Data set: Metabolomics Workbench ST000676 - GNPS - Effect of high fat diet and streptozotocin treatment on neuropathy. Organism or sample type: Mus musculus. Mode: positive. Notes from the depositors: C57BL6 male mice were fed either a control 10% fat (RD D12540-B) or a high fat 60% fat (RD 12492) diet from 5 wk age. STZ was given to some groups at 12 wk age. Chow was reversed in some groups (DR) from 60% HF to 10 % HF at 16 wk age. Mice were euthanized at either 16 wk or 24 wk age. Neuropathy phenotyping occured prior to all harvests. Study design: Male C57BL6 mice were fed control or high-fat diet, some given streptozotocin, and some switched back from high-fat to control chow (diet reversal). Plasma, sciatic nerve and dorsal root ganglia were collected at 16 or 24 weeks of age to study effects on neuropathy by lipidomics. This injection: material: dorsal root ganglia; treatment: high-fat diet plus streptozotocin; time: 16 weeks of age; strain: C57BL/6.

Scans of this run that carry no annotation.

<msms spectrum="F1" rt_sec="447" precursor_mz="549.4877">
<productMz>121.0998 135.1132 252.2654 253.2723 264.2674 265.2706 282.2788 283.2810 284.2964 285.2958 493.3941 519.5108 519.5365 531.5296 547.7466 549.4903</productMz>
<rel>1.4 1.4 4.7 3.8 60.1 59.2 9.3 5.7 2.1 1.9 1.5 1.3 2.1 14.3 1.2 100.0</rel>
</msms>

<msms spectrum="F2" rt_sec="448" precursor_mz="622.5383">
<productMz>262.2570 263.2496 323.2646 325.2748 335.2548 337.2744 339.2892 586.5886 587.4963 604.5845 604.6290 605.5126 605.5450 622.5379</productMz>
<rel>5.2 2.3 5.2 24.8 3.7 34.0 11.6 2.5 100.0 15.3 4.1 8.0 3.5 55.1</rel>
</msms>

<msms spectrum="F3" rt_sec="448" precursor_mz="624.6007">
<productMz>59.0640 250.2512 252.2762 264.2685 278.2849 338.2709 548.5355 566.5615 576.5568 576.5837 588.5735 589.5023 589.5320 606.5830 607.4788 624.5991</productMz>
<rel>11.2 2.7 1.2 8.9 1.2 1.0 2.6 1.9 1.9 1.0 8.3 4.4 1.7 44.2 1.1 100.0</rel>
</msms>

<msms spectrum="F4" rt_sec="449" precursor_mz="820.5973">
<productMz>184.0725 264.2700 610.5909 610.6053 612.5999 622.5822 628.5986 633.5835 634.6013 635.5930 639.6129 640.6103 640.6326 641.6132 658.6333 679.5601 762.5919 790.6496 803.6153 820.6022</productMz>
<rel>5.2 1.1 1.7 0.7 1.5 0.7 3.2 1.2 0.8 4.5 0.8 1.4 0.9 1.0 2.6 33.3 13.4 3.0 1.3 100.0</rel>
</msms>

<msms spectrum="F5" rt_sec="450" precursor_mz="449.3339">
<productMz>59.0632 449.3391</productMz>
<rel>44.8 100.0</rel>
</msms>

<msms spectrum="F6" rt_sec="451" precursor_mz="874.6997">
<productMz>467.3711 687.6240 688.6293 689.6336 816.6339</productMz>
<rel>2.2 9.7 19.2 100.0 5.5</rel>
</msms>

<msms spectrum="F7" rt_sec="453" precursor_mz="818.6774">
<productMz>184.0724 620.5967 621.5977 633.5789 638.6037 639.6074 656.6168 760.5802 801.6576</productMz>
<rel>5.9 5.1 19.6 100.0 19.7 50.3 25.0 3.1 42.5</rel>
</msms>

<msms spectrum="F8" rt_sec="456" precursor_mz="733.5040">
<productMz>71.0632 184.0749 185.0772 315.2818 339.2903 340.2937 341.2968 342.2917 342.3031 365.2667 366.2759 367.3197 368.3277 369.3271 392.3043 393.2766 393.2992 394.2973 577.5037 577.5334 590.5635 591.5737 592.5281 592.5623 592.6027 715.5670 731.1962 733.5064</productMz>
<rel>13.8 8.6 1.3 1.2 2.8 4.1 3.2 0.8 1.2 0.8 1.1 1.3 2.0 2.2 1.1 0.6 1.7 1.5 1.2 0.7 1.0 1.0 1.4 3.7 1.2 1.2 0.8 100.0</rel>
</msms>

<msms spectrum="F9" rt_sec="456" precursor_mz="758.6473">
<productMz>184.0732 266.2839 284.2952 302.3050 312.3227 560.5735 578.5862 589.5551 596.5967 740.6299 758.6419</productMz>
<rel>10.0 2.5 6.2 2.2 2.7 2.9 65.1 4.1 100.0 2.7 65.8</rel>
</msms>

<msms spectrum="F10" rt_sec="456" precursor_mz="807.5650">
<productMz>184.0744 292.3001 390.2774 391.2806 417.3365 418.3401 540.3441 541.3462 664.4569 665.5834 666.5878 789.5953</productMz>
<rel>8.7 2.2 42.5 31.2 78.3 100.0 5.1 9.3 10.9 4.4 60.7 6.1</rel>
</msms>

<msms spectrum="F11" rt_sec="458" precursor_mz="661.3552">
<productMz>133.1018 158.1126 171.1192 185.1346 186.1364 199.1439 203.1818 204.1820 265.2505 266.2596 269.2255 270.2327 287.2388 288.2397 313.2726 314.2775 337.2796 339.2903 340.2896 361.2755 362.2776 387.2915 388.2876 601.5048 626.5245 643.5339 644.5331 659.4914</productMz>
<rel>2.5 2.3 2.4 2.6 2.8 3.1 8.1 2.7 3.8 4.0 12.1 7.5 22.4 11.9 8.7 4.2 2.4 92.2 100.0 18.3 22.2 5.3 5.0 2.6 54.5 4.1 81.0 2.7</rel>
</msms>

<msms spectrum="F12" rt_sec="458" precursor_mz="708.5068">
<productMz>316.2820 327.0887 394.3017 439.2021 495.2640 551.3290 566.5557 567.5667 607.3914 663.4492 708.5084</productMz>
<rel>0.9 0.8 1.1 3.6 12.0 12.2 1.5 5.8 18.2 37.0 100.0</rel>
</msms>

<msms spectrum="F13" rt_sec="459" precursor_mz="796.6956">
<productMz>250.2525 252.2680 264.2692 282.2814 598.5901 600.6078 616.6010 634.6124 655.5657 778.6538</productMz>
<rel>2.8 2.0 21.3 2.2 12.0 2.4 46.7 7.0 7.9 100.0</rel>
</msms>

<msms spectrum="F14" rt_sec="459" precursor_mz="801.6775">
<productMz>184.0739 264.2694 265.2726 591.5864 602.5820 603.5893 605.6036 620.5966 621.5983 638.6028 639.6102 783.6511 801.6761</productMz>
<rel>18.9 5.4 3.2 2.7 2.3 15.4 2.1 4.0 22.8 1.8 12.1 57.8 100.0</rel>
</msms>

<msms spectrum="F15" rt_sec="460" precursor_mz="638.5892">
<productMz>264.2689 337.2736 338.2762 339.2830 340.2933 341.2939 590.5847 601.5095 602.5137 602.5833 603.5241 620.5966 621.5317</productMz>
<rel>8.9 15.0 33.6 36.3 31.3 23.2 2.8 2.0 2.2 7.7 100.0 32.9 31.9</rel>
</msms>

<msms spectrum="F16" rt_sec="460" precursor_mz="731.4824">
<productMz>135.1178 265.2524 266.2562 294.3160 295.3187 307.3000 308.3018 339.2891 340.2929 392.2918 393.2958 462.2970 463.3001 466.3263 467.3327 572.5476 589.5533 590.5565 713.5641 729.2340</productMz>
<rel>2.2 3.5 2.6 6.0 5.6 7.4 9.3 100.0 97.5 76.8 75.3 10.3 13.1 2.9 3.5 3.2 8.6 75.0 12.6 4.0</rel>
</msms>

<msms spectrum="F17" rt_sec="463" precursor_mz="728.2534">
<productMz>265.2522 292.3083 305.2842 337.2666 337.2792 339.2879 390.2775 392.2956 462.3029 495.2549 587.5329 687.4387 710.5459 710.5784</productMz>
<rel>4.0 3.3 3.4 5.0 2.0 100.0 50.7 6.6 7.6 2.6 35.3 2.0 4.1 5.2</rel>
</msms>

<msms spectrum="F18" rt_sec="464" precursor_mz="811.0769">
<productMz>184.0733 252.2668 264.2671 265.2702 266.2759 282.2773 284.2921 602.5886 612.5956 618.6077 627.5880 628.5923 629.6036 630.6099 631.6202 632.6195 647.6071 648.6245 649.6262 751.5746 752.6409 792.6555</productMz>
<rel>6.2 2.1 12.9 12.0 5.3 3.2 2.5 2.9 2.0 4.8 4.5 5.2 9.7 100.0 8.9 4.3 2.2 84.2 10.4 6.3 10.0 3.6</rel>
</msms>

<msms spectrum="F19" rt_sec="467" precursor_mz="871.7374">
<productMz>184.0737 686.6161 813.6814 871.7305</productMz>
<rel>15.1 3.4 100.0 17.0</rel>
</msms>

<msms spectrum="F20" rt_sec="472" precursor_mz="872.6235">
<productMz>184.0731 687.6213 767.6625 785.6676 814.6862</productMz>
<rel>5.1 100.0 4.0 5.5 17.2</rel>
</msms>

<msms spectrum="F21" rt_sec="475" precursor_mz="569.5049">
<productMz>284.2966 313.2748 313.2993 551.5031 552.5410</productMz>
<rel>2.2 63.0 3.1 100.0 2.1</rel>
</msms>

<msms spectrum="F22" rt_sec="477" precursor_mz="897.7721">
<productMz>88.1155 208.0005 264.2743 301.1394 302.1508 507.5364 617.5199 618.5139 618.5421 619.5215 619.5508 630.6143 690.6389 711.6535 712.6248 792.6690 792.7067 796.6660 796.6865 810.6251 810.6680 810.7043 821.7128 837.6083 837.6769 839.6235 839.6580 839.6882</productMz>
<rel>13.5 30.8 15.7 22.2 20.1 19.8 17.6 62.3 16.2 70.5 14.5 53.4 18.3 12.6 99.6 100.0 20.3 43.8 34.3 16.0 66.9 19.8 15.5 19.5 38.7 20.9 13.0 17.3</rel>
</msms>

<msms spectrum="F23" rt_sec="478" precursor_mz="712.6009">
<productMz>109.1003 187.1499 211.2027 239.2333 293.2881 365.3154 367.3200 385.2618 385.2846 411.3214 439.3428 453.3515 453.3699 467.3739 523.4681 537.4887 677.5481 695.5411 695.5662 710.3513 712.6010</productMz>
<rel>0.6 0.8 0.7 1.0 1.3 1.2 12.1 1.2 1.3 0.7 22.8 1.9 0.6 28.7 17.6 2.4 2.9 2.5 2.7 0.9 100.0</rel>
</msms>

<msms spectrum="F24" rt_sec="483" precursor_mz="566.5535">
<productMz>264.2700 282.2764 283.2691 300.2896 310.3067 311.2917 328.3206 508.5397 508.5627 548.5475 548.5794 549.5518 566.5498</productMz>
<rel>13.8 78.2 3.2 27.7 46.1 4.5 17.5 6.4 1.6 5.8 4.5 3.4 100.0</rel>
</msms>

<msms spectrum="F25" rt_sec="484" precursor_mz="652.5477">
<productMz>252.2693 263.2346 264.2672 267.2917 284.2938 286.2905 355.2834 379.2853 381.2954 407.3149 547.4680 575.5170 603.5405 616.6160 632.6427 633.6353 634.6345 652.5392</productMz>
<rel>2.0 2.1 4.0 2.0 4.1 3.8 7.2 5.6 2.7 4.7 5.6 3.2 2.6 9.4 4.6 5.8 89.3 100.0</rel>
</msms>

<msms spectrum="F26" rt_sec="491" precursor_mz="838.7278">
<productMz>654.6157 655.6172 658.6418 676.6587 778.6026 779.6074 780.6633</productMz>
<rel>7.5 50.8 10.5 9.8 7.5 100.0 15.3</rel>
</msms>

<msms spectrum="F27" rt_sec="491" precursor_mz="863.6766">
<productMz>355.4219 655.6108 680.6365 722.6294 804.5673 804.6206 805.6721 805.7133</productMz>
<rel>6.8 3.8 59.6 3.2 3.8 100.0 7.9 3.8</rel>
</msms>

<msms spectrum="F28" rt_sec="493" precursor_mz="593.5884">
<productMz>282.2861 309.3269 310.3131 327.3394 338.3459 354.4052 424.4810 520.5417 562.5471 575.5975 591.7021 593.5950</productMz>
<rel>0.7 15.1 32.2 15.3 2.4 0.8 3.0 0.7 1.4 0.7 0.7 100.0</rel>
</msms>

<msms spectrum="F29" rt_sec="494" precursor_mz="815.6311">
<productMz>86.0989 125.0007 184.0733 184.8569 184.9625 185.0678 185.1680 614.6200 738.6111 797.6866 813.0921</productMz>
<rel>3.3 8.9 100.0 4.6 6.7 2.1 4.5 2.3 2.7 33.7 16.3</rel>
</msms>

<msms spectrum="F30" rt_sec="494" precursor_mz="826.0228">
<productMz>262.2527 263.2550 264.2674 627.6242 644.6333 645.6406 663.6463 664.6758 797.7009 807.6864 808.6961 815.6892 815.7077</productMz>
<rel>9.6 7.1 2.4 8.1 4.2 30.7 5.6 3.0 2.5 100.0 3.7 3.4 3.0</rel>
</msms>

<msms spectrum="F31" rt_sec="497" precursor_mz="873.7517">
<productMz>184.0735 688.6302 815.6973</productMz>
<rel>19.6 9.2 100.0</rel>
</msms>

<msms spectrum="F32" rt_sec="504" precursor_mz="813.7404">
<productMz>184.0736 264.2684 265.2719 282.2796 603.6227 614.6207 615.6246 617.6393 632.6317 633.6345 651.6466 795.6855</productMz>
<rel>3.6 14.6 10.4 2.1 2.4 2.8 15.7 2.7 9.1 47.9 7.6 100.0</rel>
</msms>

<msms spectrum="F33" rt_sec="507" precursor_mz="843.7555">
<productMz>184.0742 264.2693 265.2726 633.6360 644.6345 645.6359 647.6490 662.6476 663.6461 681.6664 825.6987</productMz>
<rel>64.5 6.6 4.1 4.7 3.9 28.7 3.1 5.7 34.5 4.9 100.0</rel>
</msms>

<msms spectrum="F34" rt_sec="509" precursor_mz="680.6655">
<productMz>381.2998 383.3132 407.3146 409.3305 439.2024 495.2657 551.3251 575.4987 607.3875 663.4514 680.6586</productMz>
<rel>4.2 21.6 32.0 4.6 5.1 20.6 22.6 36.2 31.2 100.0 13.2</rel>
</msms>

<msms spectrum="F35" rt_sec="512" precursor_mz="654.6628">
<productMz>266.2814 267.2837 284.2958 285.3014 286.3008 355.3251 368.3856 369.3988 370.3947 381.3092 581.2389 618.6653 619.5469 619.5695 635.6385 636.6551 652.5757 654.6577</productMz>
<rel>1.5 1.3 3.5 3.5 1.3 1.9 1.2 2.3 1.3 1.8 2.0 1.4 2.7 2.1 2.6 58.5 1.9 100.0</rel>
</msms>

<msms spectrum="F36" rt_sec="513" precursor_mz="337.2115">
<productMz>59.0639 59.0843 279.0873</productMz>
<rel>100.0 2.2 4.8</rel>
</msms>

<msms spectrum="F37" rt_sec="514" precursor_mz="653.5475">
<productMz>132.1396 266.2907 284.2974 285.2960 368.3872 369.3924 617.6427 634.6402 635.6514 653.5409</productMz>
<rel>2.6 1.7 3.6 2.6 1.9 2.9 3.5 1.1 45.0 100.0</rel>
</msms>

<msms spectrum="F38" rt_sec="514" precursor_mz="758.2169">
<productMz>147.0658 184.0747 207.0332 221.0848 267.0003 281.0522 295.1064 299.0548 326.9764 339.2857 341.0161 355.0685 355.0845 367.3224 392.3091 400.9782 415.0387 420.3277 429.0908 503.1087 617.5724 741.5262 756.1390 758.2179</productMz>
<rel>1.1 4.1 1.3 2.4 1.0 13.2 0.6 0.6 0.9 1.2 5.8 2.3 1.6 1.7 0.7 1.4 4.0 1.7 7.7 11.2 1.4 1.3 0.8 100.0</rel>
</msms>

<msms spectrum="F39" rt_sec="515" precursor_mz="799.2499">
<productMz>59.0642 149.0245 167.0319 184.0737 264.2668 282.2862 391.2798 391.2986 392.2897 392.3085 619.5831 619.6183 636.6063 658.6360 780.6744 781.6769 799.2426</productMz>
<rel>11.3 5.2 2.8 6.5 9.5 5.4 8.4 2.1 6.3 2.1 10.6 26.6 8.1 24.6 3.0 23.9 100.0</rel>
</msms>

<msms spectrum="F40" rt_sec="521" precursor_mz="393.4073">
<productMz>57.0737 58.0756 71.0886 72.0887 81.0710 85.1082 95.0877 97.1047 99.1149 109.1053 114.1387 123.1186 149.0240 150.0261 151.0281 167.0371 168.0357 169.0406 263.1576 280.1731 281.1686 302.1793 323.3333 375.4140 376.2590 393.4087</productMz>
<rel>1.1 0.7 2.2 0.6 0.8 0.7 2.6 1.0 0.7 0.9 0.7 0.9 20.2 17.2 10.0 2.2 2.3 1.5 1.5 3.2 1.0 1.0 0.5 1.4 6.8 100.0</rel>
</msms>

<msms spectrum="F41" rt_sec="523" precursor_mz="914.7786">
<productMz>184.0732 467.3635 483.3564 523.5588 523.5860 524.5709 549.4794 565.4679 641.4594 646.6299 658.4940 658.6457 773.6848 808.6952 823.7362 826.6985 827.5607 838.7082 854.5605 854.6005 856.7153 868.6988 878.6913</productMz>
<rel>12.0 6.1 4.8 5.6 5.5 5.5 6.1 4.1 4.9 4.4 4.4 10.6 5.0 4.9 4.1 4.1 6.4 13.2 5.3 11.6 100.0 6.4 7.5</rel>
</msms>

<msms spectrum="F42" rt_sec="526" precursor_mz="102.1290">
<productMz>58.0674 60.0483 60.0842 61.0683 74.0996 102.1292</productMz>
<rel>2.8 51.7 25.2 1.8 3.0 100.0</rel>
</msms>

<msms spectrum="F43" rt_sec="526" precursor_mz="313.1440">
<productMz>57.0715 65.0418 69.0722 91.0564 95.0888 121.0262 121.0370 123.0806 149.0229 170.1178 205.0753 205.0876 281.2327 296.1967</productMz>
<rel>2.6 5.5 2.8 80.5 3.3 3.7 7.5 5.7 100.0 8.9 7.3 42.3 11.4 5.9</rel>
</msms>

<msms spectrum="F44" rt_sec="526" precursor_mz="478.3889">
<productMz>88.1139 478.3821</productMz>
<rel>100.0 89.0</rel>
</msms>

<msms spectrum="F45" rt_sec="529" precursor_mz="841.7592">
<productMz>184.0737 264.2690 265.2712 643.6538 660.6551 661.6671 679.6790 823.7191</productMz>
<rel>2.2 12.0 7.3 11.2 4.1 40.2 4.8 100.0</rel>
</msms>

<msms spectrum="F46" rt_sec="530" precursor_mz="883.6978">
<productMz>184.0734 711.6247 835.6143 872.7057 883.6986</productMz>
<rel>8.9 5.5 11.4 100.0 25.7</rel>
</msms>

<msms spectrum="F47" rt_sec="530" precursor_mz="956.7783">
<productMz>184.0721 835.6086 872.7000 873.7086 894.6964 898.7168 956.7657</productMz>
<rel>8.4 2.4 2.6 17.9 4.4 100.0 40.6</rel>
</msms>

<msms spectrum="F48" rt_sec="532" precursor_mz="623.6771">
<productMz>88.1138 536.5763 623.6794</productMz>
<rel>14.6 100.0 51.4</rel>
</msms>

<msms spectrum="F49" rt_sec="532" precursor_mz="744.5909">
<productMz>123.1174 149.1340 163.1499 184.0747 187.1481 197.0811 203.1812 215.1791 237.1102 259.2319 308.2916 339.2877 341.3115 354.4098 373.2307 395.3590 421.2708 531.4959 603.5335 629.5381 629.5565 629.5840 645.4930 695.5482 709.5765 727.5763 727.6307 744.5816</productMz>
<rel>1.3 1.8 1.3 3.0 1.2 27.9 1.7 1.5 2.5 1.4 9.9 9.3 1.4 26.4 1.5 3.4 1.4 1.7 27.9 1.6 2.2 1.3 2.5 1.3 7.8 34.1 1.4 100.0</rel>
</msms>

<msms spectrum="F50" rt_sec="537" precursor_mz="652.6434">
<productMz>264.2676 265.2723 266.2816 283.2870 313.2754 365.3041 367.3149 565.6090 616.6295 616.6738 617.5868 633.6438 634.6351 635.5991 652.6491</productMz>
<rel>11.1 15.6 4.6 2.6 3.2 5.5 3.8 6.4 8.0 2.0 20.8 3.7 100.0 13.1 37.1</rel>
</msms>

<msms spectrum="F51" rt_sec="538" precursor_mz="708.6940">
<productMz>59.0639 245.2292 263.2378 407.3161 409.3313 411.3482 435.3537 437.3687 549.5015 575.4882 575.5133 603.5353 607.3950 632.6284 650.6372 650.6591 663.4383 691.6055 691.7186 706.3907 708.6974</productMz>
<rel>8.0 1.7 1.8 53.7 41.0 36.0 9.3 2.0 1.6 2.9 3.6 73.7 1.8 2.3 4.1 2.4 1.9 2.0 1.5 2.1 100.0</rel>
</msms>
